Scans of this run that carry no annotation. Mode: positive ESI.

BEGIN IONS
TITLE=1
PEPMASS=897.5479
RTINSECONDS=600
519.262 4
518.259 16
517.255 58
415.185 3
405.290 5
404.285 28
403.282 100
250.158 2
END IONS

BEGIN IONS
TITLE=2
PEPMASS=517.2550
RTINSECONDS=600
517.259 100
515.353 8
514.231 4
401.277 6
400.770 9
400.269 13
266.154 7
259.100 5
252.171 7
251.162 13
250.159 76
236.139 7
235.134 11
234.126 6
220.110 17
205.087 4
195.106 5
181.088 5
END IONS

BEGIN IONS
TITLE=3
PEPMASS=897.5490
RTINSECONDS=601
519.266 2
518.260 17
517.255 59
405.287 4
404.285 30
403.281 100
250.162 5
END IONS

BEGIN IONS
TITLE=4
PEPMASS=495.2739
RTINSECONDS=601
495.268 100
493.382 28
394.205 31
393.210 62
349.214 41
333.148 34
241.192 29
229.084 29
196.118 30
193.102 31
193.050 37
187.147 69
185.131 51
170.108 29
147.123 31
145.099 37
133.098 31
128.059 29
END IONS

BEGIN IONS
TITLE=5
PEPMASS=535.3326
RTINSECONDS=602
535.330 20
533.317 16
517.315 16
448.287 7
447.274 7
350.213 10
313.146 19
262.157 7
253.179 28
252.174 100
251.174 7
250.159 46
237.147 6
236.145 9
235.135 19
196.113 28
181.088 7
168.082 13
END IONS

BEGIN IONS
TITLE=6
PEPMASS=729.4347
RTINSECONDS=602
727.469 5
552.497 7
419.180 7
405.291 8
404.286 22
403.281 100
403.188 10
397.384 4
351.126 5
349.142 32
335.127 12
335.075 8
317.062 21
263.042 6
259.094 5
203.036 4
173.021 11
98.985 6
END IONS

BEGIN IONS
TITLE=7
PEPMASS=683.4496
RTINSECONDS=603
683.449 100
681.441 15
680.481 26
680.418 14
679.415 5
392.241 4
389.227 5
374.236 5
373.236 11
335.223 5
333.204 7
333.096 9
332.090 17
317.210 10
313.141 4
235.123 4
196.108 4
119.086 4
END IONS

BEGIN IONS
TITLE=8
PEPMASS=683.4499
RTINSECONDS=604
683.448 100
681.466 22
681.431 20
680.483 21
680.419 16
390.228 5
373.235 6
342.177 5
335.220 8
334.207 7
333.207 9
332.092 15
317.206 10
306.149 7
257.081 5
229.089 7
217.118 12
121.098 6
END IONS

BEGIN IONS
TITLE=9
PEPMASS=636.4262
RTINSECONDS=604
634.242 22
284.163 38
267.155 20
266.154 100
257.082 14
248.144 10
233.118 15
224.107 15
217.120 9
197.111 14
196.112 79
195.105 9
193.084 9
183.109 9
182.093 16
181.087 69
180.081 16
168.078 12
END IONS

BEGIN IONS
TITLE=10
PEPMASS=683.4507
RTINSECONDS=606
683.451 100
681.425 23
681.287 27
680.480 11
680.422 37
680.287 34
680.236 14
389.230 20
349.198 16
335.223 14
333.201 12
324.121 13
323.115 12
313.143 11
267.158 14
229.084 16
181.086 17
121.027 14
END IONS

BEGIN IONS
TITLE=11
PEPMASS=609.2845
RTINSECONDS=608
609.277 13
607.291 100
541.222 9
534.252 9
533.255 20
486.161 28
485.162 63
461.229 14
429.098 12
381.293 9
350.142 14
349.141 45
257.080 30
242.091 16
241.085 81
229.083 22
223.075 9
187.037 18
END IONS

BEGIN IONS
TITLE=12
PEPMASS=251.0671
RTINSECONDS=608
251.068 100
249.212 12
249.142 13
232.203 12
220.110 17
219.857 10
215.072 14
196.122 17
195.092 15
195.063 52
193.120 13
189.155 14
183.109 12
181.089 28
180.081 13
137.059 16
119.082 15
115.055 17
END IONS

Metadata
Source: Citrus sinensis
Mass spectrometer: maXis 4G
Study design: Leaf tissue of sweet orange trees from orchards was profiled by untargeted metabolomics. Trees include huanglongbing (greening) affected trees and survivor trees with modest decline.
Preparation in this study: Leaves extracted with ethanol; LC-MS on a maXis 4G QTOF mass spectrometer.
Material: leaf
Method: maXis 4G LC-MS
Extract: ethanol
Project: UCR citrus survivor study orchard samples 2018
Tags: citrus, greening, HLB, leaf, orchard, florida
